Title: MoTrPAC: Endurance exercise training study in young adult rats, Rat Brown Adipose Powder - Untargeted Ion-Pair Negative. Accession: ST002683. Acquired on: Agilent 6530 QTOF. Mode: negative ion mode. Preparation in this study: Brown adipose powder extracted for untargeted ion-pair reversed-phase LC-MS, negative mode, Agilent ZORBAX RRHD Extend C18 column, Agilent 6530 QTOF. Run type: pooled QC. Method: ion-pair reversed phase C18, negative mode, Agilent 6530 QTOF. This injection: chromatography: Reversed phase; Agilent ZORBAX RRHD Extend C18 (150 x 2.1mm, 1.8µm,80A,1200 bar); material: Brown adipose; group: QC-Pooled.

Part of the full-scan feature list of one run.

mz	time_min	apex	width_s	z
915.599	16.56	2.0e4	6	1
614.355	16.84	4.6e4	6	1
551.359	16.84	3.1e4	6	1
636.337	16.84	1.0e4	7	1
640.371	16.93	1.0e4	7	1
763.546	16.98	1.2e4	26	-
283.265	17.06	1.2e6	7	1
567.536	17.06	9.2e4	6	1
368.242	17.06	6.1e4	8	1
365.267	17.06	5.7e4	7	1
589.518	17.06	4.2e4	7	1
951.897	17.06	2.3e4	9	1
450.245	17.06	1.0e4	9	1
985.831	17.08	1.0e4	9	1
309.280	17.16	1.3e5	7	1
391.283	17.16	1.0e4	7	-
394.258	17.18	9.8e3	6	1
763.552	17.19	1.2e4	12	-
923.505	17.28	2.1e4	7	1
763.543	17.34	1.3e4	6	-
